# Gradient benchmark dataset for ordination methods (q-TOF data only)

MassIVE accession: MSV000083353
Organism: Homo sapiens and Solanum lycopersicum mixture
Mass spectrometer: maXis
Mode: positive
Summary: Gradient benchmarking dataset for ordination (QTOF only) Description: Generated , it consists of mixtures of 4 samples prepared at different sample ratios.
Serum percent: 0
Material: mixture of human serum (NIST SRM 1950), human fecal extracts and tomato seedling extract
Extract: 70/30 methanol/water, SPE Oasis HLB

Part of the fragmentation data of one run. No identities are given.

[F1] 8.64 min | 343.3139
| m/z | rel. int. |
|---|---|
| 79.055 | 86 |
| 81.069 | 172 |
| 91.052 | 236 |
| 93.068 | 509 |
| 94.072 | 59 |
| 95.083 | 999 |
| 96.086 | 138 |
| 97.063 | 113 |
| 97.098 | 146 |
| 105.071 | 62 |
| 107.084 | 315 |
| 109.100 | 737 |
| 110.103 | 63 |
| 112.121 | 51 |
| 121.100 | 655 |
| 122.102 | 140 |
| 123.114 | 146 |
| 124.121 | 76 |
| 135.113 | 390 |
| 136.117 | 89 |
| 137.129 | 102 |
| 149.131 | 331 |
| 150.136 | 46 |
| 163.149 | 127 |
| 165.163 | 47 |
| 289.288 | 60 |

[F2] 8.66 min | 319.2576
| m/z | rel. int. |
|---|---|
| 81.068 | 263 |
| 91.052 | 535 |
| 93.067 | 350 |
| 95.047 | 535 |
| 95.084 | 999 |
| 105.068 | 891 |
| 107.049 | 341 |
| 107.084 | 682 |
| 109.099 | 280 |
| 113.056 | 317 |
| 117.068 | 695 |
| 119.083 | 621 |
| 121.099 | 603 |
| 131.084 | 538 |
| 133.099 | 642 |
| 135.079 | 399 |
| 135.115 | 628 |
| 143.085 | 330 |
| 145.101 | 797 |
| 149.094 | 286 |
| 149.134 | 260 |
| 157.100 | 276 |
| 159.115 | 382 |
| 171.116 | 331 |
| 175.148 | 277 |
| 185.131 | 284 |
| 187.147 | 260 |
| 219.210 | 309 |

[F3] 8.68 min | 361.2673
| m/z | rel. int. |
|---|---|
| 81.068 | 63 |
| 91.052 | 143 |
| 93.068 | 123 |
| 95.047 | 999 |
| 95.084 | 100 |
| 96.050 | 100 |
| 105.069 | 157 |
| 107.048 | 262 |
| 107.084 | 103 |
| 109.061 | 60 |
| 109.100 | 100 |
| 117.068 | 80 |
| 119.084 | 162 |
| 121.063 | 113 |
| 121.098 | 70 |
| 129.067 | 80 |
| 131.084 | 128 |
| 133.099 | 74 |
| 135.078 | 169 |
| 135.114 | 77 |
| 143.083 | 66 |
| 145.100 | 113 |
| 147.115 | 64 |
| 161.131 | 53 |
| 171.114 | 69 |
| 185.130 | 57 |
| 205.156 | 92 |
| 301.250 | 88 |

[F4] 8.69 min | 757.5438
| m/z | rel. int. |
|---|---|
| 379.279 | 270 |
| 380.282 | 69 |
| 398.257 | 107 |
| 398.755 | 56 |
| 401.264 | 999 |
| 402.267 | 256 |

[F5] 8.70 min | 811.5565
| m/z | rel. int. |
|---|---|
| 401.264 | 240 |
| 402.267 | 42 |
| 433.290 | 999 |
| 434.293 | 279 |

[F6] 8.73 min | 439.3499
| m/z | rel. int. |
|---|---|
| 95.084 | 92 |
| 107.083 | 85 |
| 109.098 | 121 |
| 119.083 | 132 |
| 121.099 | 112 |
| 133.099 | 134 |
| 135.113 | 176 |
| 147.115 | 175 |
| 149.132 | 148 |
| 153.089 | 101 |
| 161.131 | 72 |
| 163.146 | 131 |
| 165.089 | 70 |
| 167.107 | 72 |
| 175.148 | 109 |
| 177.163 | 66 |
| 189.162 | 488 |
| 190.167 | 65 |
| 191.178 | 512 |
| 201.162 | 244 |
| 203.177 | 999 |
| 204.181 | 157 |
| 205.193 | 242 |
| 217.193 | 81 |
| 221.187 | 66 |
| 247.168 | 72 |
| 249.183 | 110 |
| 393.352 | 64 |

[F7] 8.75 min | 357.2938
| m/z | rel. int. |
|---|---|
| 77.034 | 48 |
| 79.052 | 144 |
| 81.067 | 205 |
| 83.084 | 73 |
| 91.052 | 150 |
| 93.068 | 186 |
| 95.082 | 999 |
| 96.088 | 93 |
| 98.105 | 61 |
| 102.040 | 48 |
| 107.083 | 272 |
| 109.099 | 845 |
| 119.083 | 73 |
| 121.100 | 457 |
| 123.115 | 306 |
| 135.116 | 93 |
| 137.130 | 168 |
| 149.129 | 158 |
| 181.129 | 53 |
| 261.252 | 66 |
| 279.263 | 84 |

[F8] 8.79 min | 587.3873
| m/z | rel. int. |
|---|---|
| 95.049 | 65 |
| 98.974 | 98 |
| 113.057 | 228 |
| 145.097 | 71 |
| 173.010 | 77 |
| 177.003 | 67 |
| 187.026 | 67 |
| 197.119 | 65 |
| 199.018 | 63 |
| 201.002 | 72 |
| 209.118 | 999 |
| 210.122 | 69 |
| 218.122 | 459 |
| 219.015 | 126 |
| 301.251 | 221 |
| 302.254 | 64 |
| 333.174 | 202 |
| 333.206 | 145 |
| 357.206 | 327 |
| 358.206 | 77 |
| 361.194 | 95 |
| 375.216 | 633 |
| 376.218 | 134 |
| 398.258 | 175 |
| 398.756 | 145 |
| 399.216 | 147 |
| 417.229 | 142 |
| 558.018 | 67 |

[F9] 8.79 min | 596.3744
| m/z | rel. int. |
|---|---|
| 95.047 | 157 |
| 95.084 | 134 |
| 113.058 | 346 |
| 121.099 | 151 |
| 133.099 | 152 |
| 167.036 | 154 |
| 169.016 | 159 |
| 173.010 | 130 |
| 183.030 | 155 |
| 187.025 | 170 |
| 195.031 | 163 |
| 205.156 | 161 |
| 207.029 | 141 |
| 209.045 | 148 |
| 223.062 | 132 |
| 235.063 | 179 |
| 237.071 | 139 |
| 301.250 | 999 |
| 302.253 | 172 |
| 319.261 | 146 |
| 333.171 | 640 |
| 334.174 | 291 |
| 335.165 | 270 |
| 373.180 | 383 |
| 374.185 | 126 |
| 435.198 | 314 |
| 436.207 | 127 |
| 437.197 | 155 |

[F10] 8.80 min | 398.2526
| m/z | rel. int. |
|---|---|
| 91.055 | 88 |
| 95.047 | 420 |
| 98.974 | 437 |
| 105.068 | 111 |
| 107.085 | 81 |
| 113.058 | 999 |
| 114.061 | 86 |
| 121.099 | 145 |
| 125.019 | 240 |
| 140.984 | 110 |
| 159.000 | 102 |
| 177.007 | 130 |
| 179.107 | 100 |
| 188.114 | 152 |
| 201.004 | 98 |
| 209.115 | 332 |
| 218.125 | 106 |
| 219.014 | 106 |
| 299.238 | 95 |
| 301.250 | 145 |
| 315.203 | 105 |
| 333.209 | 492 |
| 334.210 | 179 |
| 357.207 | 497 |
| 358.211 | 93 |
| 361.201 | 181 |
| 375.219 | 900 |
| 376.218 | 141 |

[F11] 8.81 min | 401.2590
| m/z | rel. int. |
|---|---|
| 95.048 | 17 |
| 95.084 | 17 |
| 98.973 | 17 |
| 107.081 | 14 |
| 113.058 | 139 |
| 114.061 | 8 |
| 116.985 | 13 |
| 119.083 | 11 |
| 121.097 | 7 |
| 125.018 | 54 |
| 131.085 | 12 |
| 133.103 | 8 |
| 139.078 | 8 |
| 140.981 | 7 |
| 143.082 | 8 |
| 153.094 | 8 |
| 177.006 | 10 |
| 188.110 | 8 |
| 209.121 | 12 |
| 299.230 | 11 |
| 333.209 | 26 |
| 341.241 | 14 |
| 357.207 | 22 |
| 358.210 | 10 |
| 361.201 | 12 |
| 375.216 | 25 |
| 376.221 | 15 |
| 401.264 | 999 |

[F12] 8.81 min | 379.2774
| m/z | rel. int. |
|---|---|
| 91.052 | 106 |
| 93.068 | 107 |
| 95.047 | 517 |
| 95.083 | 95 |
| 105.068 | 109 |
| 107.047 | 85 |
| 107.083 | 90 |
| 109.100 | 59 |
| 113.058 | 999 |
| 114.061 | 51 |
| 117.068 | 74 |
| 119.083 | 82 |
| 121.062 | 48 |
| 121.099 | 128 |
| 129.068 | 42 |
| 131.084 | 115 |
| 133.099 | 89 |
| 135.115 | 131 |
| 136.037 | 63 |
| 139.073 | 50 |
| 143.083 | 47 |
| 145.099 | 73 |
| 147.115 | 61 |
| 159.115 | 60 |
| 171.115 | 49 |
| 173.131 | 44 |
| 219.209 | 76 |

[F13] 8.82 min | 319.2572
| m/z | rel. int. |
|---|---|
| 91.051 | 106 |
| 93.067 | 53 |
| 95.047 | 436 |
| 95.083 | 70 |
| 105.068 | 108 |
| 107.084 | 97 |
| 113.058 | 999 |
| 114.062 | 89 |
| 117.068 | 85 |
| 119.083 | 58 |
| 121.098 | 78 |
| 131.084 | 114 |
| 133.101 | 58 |
| 135.113 | 59 |
| 139.072 | 44 |
| 145.099 | 99 |
| 147.113 | 47 |
| 157.101 | 42 |
| 159.115 | 47 |

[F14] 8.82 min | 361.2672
| m/z | rel. int. |
|---|---|
| 81.030 | 109 |
| 91.052 | 224 |
| 93.068 | 262 |
| 95.047 | 999 |
| 95.083 | 264 |
| 96.051 | 118 |
| 105.067 | 285 |
| 107.047 | 359 |
| 107.083 | 127 |
| 109.100 | 141 |
| 117.066 | 163 |
| 119.083 | 174 |
| 121.063 | 180 |
| 121.100 | 137 |
| 129.068 | 149 |
| 131.084 | 161 |
| 133.098 | 118 |
| 135.078 | 151 |
| 135.113 | 105 |
| 145.099 | 129 |
| 147.115 | 84 |
| 157.100 | 85 |
| 159.114 | 91 |
| 161.129 | 93 |
| 171.115 | 101 |
| 185.130 | 122 |
| 205.157 | 114 |
| 301.248 | 107 |

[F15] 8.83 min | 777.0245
| m/z | rel. int. |
|---|---|
| 209.118 | 58 |
| 218.124 | 42 |
| 398.256 | 121 |
| 398.757 | 61 |
| 401.263 | 999 |
| 402.267 | 150 |

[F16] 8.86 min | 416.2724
| m/z | rel. int. |
|---|---|
| 95.085 | 122 |
| 108.044 | 106 |
| 109.097 | 85 |
| 121.099 | 56 |
| 134.021 | 73 |
| 135.116 | 64 |
| 136.037 | 999 |
| 137.133 | 57 |
| 147.118 | 68 |
| 149.131 | 61 |
| 151.074 | 65 |
| 152.032 | 551 |
| 153.037 | 69 |
| 154.049 | 278 |
| 163.143 | 62 |
| 180.027 | 214 |
| 204.064 | 178 |
| 206.080 | 57 |
| 218.079 | 193 |
| 222.075 | 113 |
| 232.095 | 237 |
| 236.090 | 122 |
| 244.097 | 59 |
| 246.110 | 206 |
| 250.105 | 93 |
| 260.126 | 109 |
| 264.118 | 73 |
| 274.145 | 60 |

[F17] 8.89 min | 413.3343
| m/z | rel. int. |
|---|---|
| 95.083 | 142 |
| 107.085 | 108 |
| 108.045 | 114 |
| 109.099 | 216 |
| 119.085 | 86 |
| 123.115 | 75 |
| 134.021 | 130 |
| 136.038 | 999 |
| 147.118 | 111 |
| 151.074 | 407 |
| 152.033 | 704 |
| 154.046 | 202 |
| 164.029 | 79 |
| 165.089 | 90 |
| 177.091 | 90 |
| 180.030 | 140 |
| 191.104 | 178 |
| 204.065 | 314 |
| 205.122 | 170 |
| 218.079 | 317 |
| 232.096 | 104 |
| 236.088 | 92 |
| 246.108 | 121 |
| 250.105 | 92 |
| 260.127 | 130 |
| 264.121 | 115 |
| 274.143 | 79 |
| 306.170 | 76 |

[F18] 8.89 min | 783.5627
| m/z | rel. int. |
|---|---|
| 401.264 | 999 |
| 402.267 | 452 |
| 403.271 | 90 |
| 405.296 | 196 |
| 406.299 | 41 |

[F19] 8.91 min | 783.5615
| m/z | rel. int. |
|---|---|
| 401.264 | 999 |
| 402.267 | 317 |
| 403.269 | 45 |
| 405.295 | 507 |
| 406.300 | 69 |

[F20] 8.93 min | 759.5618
| m/z | rel. int. |
|---|---|
| 377.263 | 999 |
| 378.266 | 255 |
| 379.272 | 41 |
| 401.263 | 86 |
| 402.266 | 62 |
| 405.294 | 792 |
| 406.298 | 195 |

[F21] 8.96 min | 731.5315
| m/z | rel. int. |
|---|---|
| 184.072 | 155 |
| 349.270 | 54 |
| 377.264 | 999 |
| 378.266 | 286 |
| 379.274 | 56 |
| 405.294 | 78 |

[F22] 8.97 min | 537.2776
| m/z | rel. int. |
|---|---|
| 98.985 | 37 |
| 135.116 | 27 |
| 155.008 | 33 |
| 163.146 | 28 |
| 169.039 | 25 |
| 184.073 | 55 |
| 189.007 | 42 |
| 256.258 | 26 |
| 311.289 | 34 |
| 422.248 | 79 |
| 435.252 | 33 |
| 436.254 | 51 |
| 437.267 | 142 |
| 438.271 | 37 |
| 449.224 | 38 |
| 463.252 | 26 |
| 464.250 | 29 |
| 465.293 | 31 |
| 493.213 | 27 |
| 508.237 | 56 |
| 509.194 | 26 |
| 509.288 | 470 |
| 510.290 | 181 |
| 511.297 | 39 |
| 521.250 | 42 |
| 522.265 | 80 |
| 523.266 | 36 |
| 537.281 | 999 |

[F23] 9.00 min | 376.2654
| m/z | rel. int. |
|---|---|
| 95.083 | 46 |
| 100.991 | 42 |
| 109.099 | 40 |
| 112.028 | 64 |
| 112.986 | 62 |
| 121.098 | 41 |
| 122.105 | 49 |
| 131.000 | 366 |
| 149.011 | 390 |
| 164.975 | 53 |
| 167.019 | 81 |
| 183.027 | 61 |
| 187.023 | 47 |
| 206.065 | 46 |
| 206.999 | 60 |
| 208.989 | 59 |
| 209.104 | 42 |
| 223.048 | 512 |
| 293.244 | 58 |
| 321.209 | 252 |
| 322.217 | 76 |
| 339.179 | 55 |
| 339.217 | 999 |
| 340.218 | 130 |
| 357.231 | 113 |
| 358.233 | 46 |

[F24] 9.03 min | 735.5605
| m/z | rel. int. |
|---|---|
| 184.072 | 138 |
| 211.135 | 45 |
| 353.151 | 43 |
| 364.208 | 60 |
| 377.266 | 320 |
| 378.265 | 168 |
| 379.279 | 999 |
| 380.276 | 177 |
| 381.284 | 68 |
| 395.221 | 47 |
| 397.221 | 88 |
| 399.222 | 41 |
| 405.294 | 61 |

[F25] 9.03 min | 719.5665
| m/z | rel. int. |
|---|---|
| 130.995 | 57 |
| 135.115 | 94 |
| 199.132 | 107 |
| 203.021 | 59 |
| 207.138 | 90 |
| 209.076 | 79 |
| 211.097 | 72 |
| 231.027 | 63 |
| 265.252 | 59 |
| 281.158 | 52 |
| 333.235 | 71 |
| 335.254 | 111 |
| 337.113 | 106 |
| 337.159 | 122 |
| 337.236 | 61 |
| 339.160 | 88 |
| 361.168 | 60 |
| 363.286 | 999 |
| 364.288 | 275 |
| 367.176 | 54 |
| 377.264 | 399 |
| 378.264 | 121 |
| 379.278 | 375 |
| 380.280 | 133 |
| 405.300 | 84 |
| 439.273 | 81 |
| 573.370 | 55 |
| 605.478 | 52 |

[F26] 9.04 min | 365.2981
| m/z | rel. int. |
|---|---|
| 79.050 | 77 |
| 81.068 | 317 |
| 91.052 | 307 |
| 93.068 | 577 |
| 95.083 | 999 |
| 96.086 | 86 |
| 97.058 | 71 |
| 105.068 | 505 |
| 107.084 | 681 |
| 109.098 | 601 |
| 119.082 | 350 |
| 121.099 | 932 |
| 122.102 | 107 |
| 123.114 | 151 |
| 133.099 | 379 |
| 135.116 | 482 |
| 136.118 | 104 |
| 137.130 | 110 |
| 145.098 | 70 |
| 147.115 | 391 |
| 149.131 | 202 |
| 161.132 | 171 |
| 163.145 | 96 |
| 175.146 | 155 |
| 177.160 | 69 |
| 189.164 | 112 |
| 205.197 | 97 |
| 287.271 | 92 |

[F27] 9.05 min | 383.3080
| m/z | rel. int. |
|---|---|
| 79.052 | 132 |
| 81.068 | 232 |
| 91.052 | 400 |
| 93.068 | 708 |
| 95.083 | 887 |
| 105.068 | 479 |
| 107.084 | 680 |
| 109.099 | 755 |
| 119.083 | 356 |
| 121.099 | 999 |
| 122.102 | 89 |
| 123.115 | 200 |
| 131.083 | 73 |
| 133.100 | 483 |
| 134.103 | 74 |
| 135.115 | 686 |
| 136.120 | 97 |
| 137.131 | 89 |
| 147.115 | 450 |
| 149.131 | 243 |
| 161.131 | 293 |
| 163.147 | 122 |
| 175.147 | 215 |
| 177.161 | 118 |
| 189.162 | 83 |
| 191.178 | 124 |
| 287.269 | 111 |
| 305.282 | 78 |

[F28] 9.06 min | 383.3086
| m/z | rel. int. |
|---|---|
| 79.052 | 141 |
| 81.067 | 232 |
| 91.053 | 566 |
| 93.068 | 751 |
| 94.072 | 55 |
| 95.083 | 999 |
| 96.088 | 60 |
| 105.068 | 581 |
| 107.083 | 710 |
| 109.099 | 639 |
| 119.083 | 361 |
| 121.099 | 910 |
| 122.102 | 110 |
| 123.114 | 189 |
| 133.100 | 485 |
| 134.103 | 70 |
| 135.115 | 621 |
| 137.131 | 70 |
| 147.114 | 335 |
| 149.131 | 220 |
| 161.131 | 247 |
| 163.145 | 113 |
| 175.148 | 271 |
| 189.161 | 101 |
| 191.177 | 98 |
| 205.195 | 82 |
| 287.272 | 70 |
| 305.284 | 86 |

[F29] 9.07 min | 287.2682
| m/z | rel. int. |
|---|---|
| 79.052 | 215 |
| 91.052 | 999 |
| 92.056 | 101 |
| 93.067 | 653 |
| 95.082 | 638 |
| 105.068 | 948 |
| 106.069 | 142 |
| 107.084 | 581 |
| 108.085 | 100 |
| 109.100 | 320 |
| 119.083 | 619 |
| 121.099 | 920 |
| 122.105 | 110 |
| 123.112 | 111 |
| 133.100 | 963 |
| 135.116 | 626 |
| 145.103 | 157 |
| 147.115 | 892 |
| 149.129 | 319 |
| 161.130 | 565 |
| 163.145 | 219 |
| 175.146 | 683 |
| 177.159 | 187 |
| 189.160 | 283 |
| 191.178 | 152 |
| 205.194 | 268 |
| 245.227 | 122 |
| 287.272 | 568 |

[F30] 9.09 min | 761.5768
| m/z | rel. int. |
|---|---|
| 377.264 | 262 |
| 378.267 | 63 |
| 379.280 | 435 |
| 380.283 | 89 |
| 405.295 | 999 |
| 406.299 | 263 |

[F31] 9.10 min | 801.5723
| m/z | rel. int. |
|---|---|
| 359.251 | 44 |
| 405.295 | 516 |
| 406.302 | 151 |
| 416.278 | 66 |
| 417.262 | 50 |
| 419.274 | 999 |
| 420.279 | 239 |
| 421.279 | 60 |

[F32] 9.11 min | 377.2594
| m/z | rel. int. |
|---|---|
| 81.067 | 75 |
| 93.070 | 64 |
| 95.042 | 55 |
| 98.973 | 92 |
| 105.067 | 109 |
| 107.084 | 134 |
| 113.057 | 386 |
| 121.063 | 57 |
| 121.101 | 104 |
| 125.022 | 67 |
| 129.066 | 69 |
| 135.113 | 75 |
| 137.125 | 56 |
| 150.095 | 68 |
| 161.134 | 61 |
| 172.117 | 71 |
| 185.131 | 92 |
| 197.123 | 78 |
| 219.210 | 55 |
| 238.246 | 64 |
| 245.228 | 55 |
| 283.244 | 76 |
| 319.190 | 55 |
| 319.254 | 76 |
| 333.202 | 80 |
| 351.210 | 56 |
| 375.211 | 58 |
| 377.263 | 999 |

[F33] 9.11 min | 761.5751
| m/z | rel. int. |
|---|---|
| 377.264 | 680 |
| 378.267 | 172 |
| 379.279 | 290 |
| 380.283 | 77 |
| 405.295 | 999 |
| 406.300 | 270 |

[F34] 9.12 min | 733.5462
| m/z | rel. int. |
|---|---|
| 377.264 | 999 |
| 378.268 | 229 |
| 379.279 | 253 |
| 380.283 | 51 |

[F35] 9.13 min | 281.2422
| m/z | rel. int. |
|---|---|
| 81.067 | 202 |
| 91.052 | 425 |
| 93.069 | 371 |
| 95.083 | 999 |
| 97.063 | 150 |
| 97.099 | 149 |
| 105.068 | 919 |
| 107.083 | 574 |
| 109.100 | 953 |
| 111.077 | 138 |
| 119.084 | 696 |
| 121.099 | 476 |
| 123.115 | 346 |
| 133.099 | 831 |
| 134.101 | 118 |
| 135.116 | 426 |
| 137.096 | 164 |
| 137.130 | 154 |
| 147.115 | 813 |
| 149.130 | 220 |
| 151.109 | 240 |
| 161.130 | 261 |
| 163.147 | 101 |
| 165.127 | 118 |
| 175.148 | 308 |
| 179.142 | 111 |
| 189.161 | 170 |
| 245.226 | 217 |

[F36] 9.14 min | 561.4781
| m/z | rel. int. |
|---|---|
| 95.084 | 243 |
| 97.099 | 251 |
| 105.069 | 207 |
| 109.100 | 511 |
| 111.114 | 198 |
| 121.099 | 208 |
| 123.114 | 281 |
| 133.100 | 388 |
| 135.115 | 239 |
| 137.131 | 245 |
| 147.116 | 528 |
| 149.130 | 323 |
| 161.130 | 381 |
| 163.147 | 334 |
| 165.126 | 330 |
| 175.147 | 426 |
| 179.141 | 244 |
| 189.162 | 279 |
| 193.156 | 234 |
| 207.172 | 202 |
| 219.210 | 219 |
| 221.224 | 196 |
| 245.225 | 999 |
| 246.228 | 211 |
| 263.234 | 739 |
| 264.239 | 255 |
| 543.476 | 217 |
| 561.483 | 567 |

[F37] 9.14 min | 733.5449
| m/z | rel. int. |
|---|---|
| 184.071 | 145 |
| 319.258 | 62 |
| 377.265 | 999 |
| 378.267 | 259 |
| 379.280 | 487 |
| 380.283 | 79 |
| 405.293 | 125 |

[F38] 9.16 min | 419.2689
| m/z | rel. int. |
|---|---|
| 102.947 | 19 |
| 107.085 | 21 |
| 108.041 | 18 |
| 109.100 | 32 |
| 119.086 | 25 |
| 121.098 | 15 |
| 133.100 | 18 |
| 136.039 | 26 |
| 145.101 | 35 |
| 152.032 | 29 |
| 154.077 | 20 |
| 157.100 | 14 |
| 162.133 | 17 |
| 204.060 | 27 |
| 209.012 | 14 |
| 218.078 | 24 |
| 226.919 | 14 |
| 232.097 | 29 |
| 236.086 | 24 |
| 245.044 | 15 |
| 250.108 | 16 |
| 293.060 | 15 |
| 359.253 | 136 |
| 360.258 | 25 |
| 416.310 | 28 |
| 417.251 | 16 |
| 417.311 | 57 |
| 419.273 | 999 |

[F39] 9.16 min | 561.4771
| m/z | rel. int. |
|---|---|
| 95.084 | 467 |
| 97.099 | 312 |
| 107.083 | 199 |
| 109.099 | 474 |
| 111.115 | 218 |
| 119.084 | 236 |
| 121.100 | 267 |
| 123.115 | 337 |
| 133.099 | 539 |
| 135.115 | 364 |
| 137.094 | 208 |
| 137.131 | 250 |
| 147.114 | 560 |
| 149.131 | 374 |
| 151.111 | 264 |
| 161.131 | 494 |
| 163.146 | 322 |
| 165.126 | 287 |
| 165.162 | 197 |
| 175.147 | 467 |
| 179.142 | 273 |
| 189.162 | 376 |
| 193.157 | 259 |
| 221.225 | 197 |
| 245.225 | 999 |
| 263.235 | 918 |
| 543.476 | 219 |
| 561.483 | 617 |

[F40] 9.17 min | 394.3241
| m/z | rel. int. |
|---|---|
| 79.053 | 45 |
| 86.094 | 641 |
| 91.053 | 90 |
| 93.066 | 70 |
| 95.084 | 174 |
| 96.089 | 44 |
| 105.069 | 133 |
| 107.085 | 135 |
| 109.100 | 231 |
| 119.083 | 113 |
| 121.099 | 82 |
| 131.083 | 43 |
| 132.100 | 999 |
| 133.100 | 160 |
| 135.118 | 53 |
| 147.116 | 70 |
| 161.132 | 69 |
| 175.149 | 59 |
| 245.228 | 52 |
| 263.234 | 70 |
| 348.319 | 66 |

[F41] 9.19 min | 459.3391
| m/z | rel. int. |
|---|---|
| 95.085 | 49 |
| 107.083 | 47 |
| 109.099 | 45 |
| 119.081 | 42 |
| 121.098 | 53 |
| 137.094 | 108 |
| 149.094 | 161 |
| 150.097 | 57 |
| 163.111 | 98 |
| 165.090 | 999 |
| 166.094 | 141 |
| 175.112 | 85 |
| 177.089 | 181 |
| 187.112 | 64 |
| 189.089 | 43 |
| 191.105 | 126 |
| 199.110 | 49 |
| 201.128 | 77 |
| 203.104 | 104 |
| 203.140 | 41 |
| 205.120 | 280 |
| 206.122 | 51 |
| 217.124 | 44 |
| 219.140 | 53 |
| 319.191 | 43 |
| 337.204 | 81 |

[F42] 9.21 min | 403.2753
| m/z | rel. int. |
|---|---|
| 85.064 | 41 |
| 116.972 | 89 |
| 117.956 | 49 |
| 134.936 | 37 |
| 136.037 | 66 |
| 148.962 | 63 |
| 151.073 | 54 |
| 207.060 | 38 |
| 220.986 | 46 |
| 233.005 | 51 |
| 237.104 | 54 |
| 241.124 | 45 |
| 319.185 | 37 |
| 337.207 | 138 |
| 344.262 | 39 |
| 401.265 | 120 |
| 403.279 | 999 |

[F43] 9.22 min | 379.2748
| m/z | rel. int. |
|---|---|
| 95.048 | 37 |
| 98.969 | 24 |
| 106.075 | 23 |
| 113.058 | 21 |
| 121.063 | 28 |
| 129.044 | 23 |
| 131.000 | 25 |
| 131.074 | 30 |
| 134.994 | 25 |
| 149.011 | 29 |
| 167.021 | 28 |
| 181.120 | 21 |
| 197.025 | 22 |
| 199.080 | 24 |
| 201.143 | 21 |
| 205.006 | 28 |
| 233.076 | 23 |
| 273.086 | 21 |
| 275.070 | 24 |
| 289.143 | 21 |
| 321.210 | 93 |
| 322.208 | 53 |
| 323.211 | 29 |
| 339.219 | 184 |
| 340.221 | 139 |
| 357.230 | 30 |
| 358.232 | 26 |
| 379.279 | 999 |

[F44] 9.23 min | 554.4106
| m/z | rel. int. |
|---|---|
| 98.974 | 93 |
| 121.100 | 41 |
| 131.000 | 79 |
| 135.115 | 108 |
| 149.010 | 81 |
| 149.132 | 44 |
| 165.124 | 46 |
| 167.019 | 102 |
| 191.023 | 99 |
| 207.133 | 55 |
| 223.049 | 292 |
| 244.150 | 45 |
| 265.251 | 63 |
| 321.210 | 254 |
| 322.209 | 73 |
| 339.219 | 999 |
| 339.288 | 65 |
| 340.226 | 199 |
| 357.230 | 186 |
| 376.267 | 188 |
| 376.771 | 131 |
| 395.246 | 162 |
| 413.254 | 76 |

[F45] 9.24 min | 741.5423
| m/z | rel. int. |
|---|---|
| 135.116 | 140 |
| 149.130 | 86 |
| 210.125 | 259 |
| 231.015 | 110 |
| 245.030 | 203 |
| 247.239 | 288 |
| 259.046 | 136 |
| 261.042 | 104 |
| 265.251 | 588 |
| 266.255 | 129 |
| 273.063 | 129 |
| 339.215 | 126 |
| 339.288 | 435 |
| 340.290 | 91 |
| 355.191 | 146 |
| 358.260 | 105 |
| 359.225 | 149 |
| 379.279 | 999 |
| 380.284 | 546 |
| 381.287 | 201 |
| 388.273 | 845 |
| 388.772 | 280 |
| 403.278 | 108 |
| 411.213 | 133 |
| 413.217 | 835 |
| 414.221 | 181 |
| 415.214 | 252 |
| 416.212 | 98 |

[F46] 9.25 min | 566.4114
| m/z | rel. int. |
|---|---|
| 95.082 | 130 |
| 102.090 | 140 |
| 104.105 | 465 |
| 105.103 | 95 |
| 107.083 | 87 |
| 123.115 | 181 |
| 124.996 | 79 |
| 135.116 | 123 |
| 149.011 | 92 |
| 159.116 | 84 |
| 172.976 | 98 |
| 173.114 | 117 |
| 184.070 | 887 |
| 189.119 | 90 |
| 210.125 | 147 |
| 284.289 | 82 |
| 311.297 | 427 |
| 321.207 | 177 |
| 339.220 | 311 |
| 340.222 | 132 |
| 357.222 | 97 |
| 359.229 | 254 |
| 360.231 | 93 |
| 368.353 | 999 |
| 369.356 | 209 |
| 377.235 | 78 |
| 388.272 | 92 |
| 564.437 | 240 |

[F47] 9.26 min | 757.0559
| m/z | rel. int. |
|---|---|
| 379.279 | 214 |
| 400.271 | 54 |
| 403.280 | 999 |
| 404.283 | 148 |

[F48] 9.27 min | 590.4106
| m/z | rel. int. |
|---|---|
| 95.083 | 81 |
| 98.975 | 171 |
| 131.084 | 85 |
| 149.134 | 84 |
| 165.161 | 77 |
| 189.116 | 182 |
| 198.129 | 151 |
| 210.127 | 483 |
| 219.016 | 161 |
| 303.271 | 140 |
| 335.209 | 83 |
| 348.250 | 156 |
| 352.253 | 144 |
| 359.226 | 999 |
| 360.228 | 267 |
| 370.259 | 105 |
| 370.763 | 83 |
| 377.236 | 458 |
| 378.243 | 121 |
| 397.203 | 74 |
| 400.246 | 80 |
| 400.275 | 290 |
| 400.776 | 107 |
| 401.233 | 466 |
| 401.275 | 78 |
| 402.249 | 75 |
| 419.244 | 187 |
| 439.212 | 78 |

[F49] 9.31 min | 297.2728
| m/z | rel. int. |
|---|---|
| 81.063 | 91 |
| 91.053 | 79 |
| 93.067 | 292 |
| 95.083 | 357 |
| 96.087 | 103 |
| 97.060 | 268 |
| 97.099 | 136 |
| 105.067 | 148 |
| 107.083 | 639 |
| 108.085 | 94 |
| 109.100 | 426 |
| 110.103 | 103 |
| 111.079 | 258 |
| 111.115 | 109 |
| 121.100 | 980 |
| 122.103 | 106 |
| 123.114 | 93 |
| 125.097 | 120 |
| 135.115 | 999 |
| 149.131 | 660 |
| 153.127 | 112 |
| 163.147 | 157 |
| 164.150 | 81 |
| 167.134 | 80 |
| 177.163 | 155 |
| 191.180 | 103 |
| 247.239 | 241 |
| 265.252 | 273 |

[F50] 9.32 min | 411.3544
| m/z | rel. int. |
|---|---|
| 95.084 | 437 |
| 105.069 | 220 |
| 107.084 | 508 |
| 109.098 | 621 |
| 119.083 | 340 |
| 121.099 | 465 |
| 133.099 | 436 |
| 135.115 | 522 |
| 147.115 | 494 |
| 149.131 | 457 |
| 159.116 | 210 |
| 161.130 | 613 |
| 163.146 | 260 |
| 173.131 | 360 |
| 175.148 | 826 |
| 177.162 | 483 |
| 187.147 | 320 |
| 189.161 | 797 |
| 191.177 | 504 |
| 201.162 | 390 |
| 203.178 | 999 |
| 204.181 | 223 |
| 215.178 | 421 |
| 217.194 | 284 |
| 229.192 | 310 |
| 243.209 | 402 |
| 257.222 | 214 |
| 393.348 | 220 |

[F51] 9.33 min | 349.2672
| m/z | rel. int. |
|---|---|
| 109.063 | 70 |
| 123.078 | 158 |
| 179.141 | 999 |
| 180.144 | 125 |
| 293.207 | 99 |
| 294.217 | 47 |
| 349.271 | 104 |
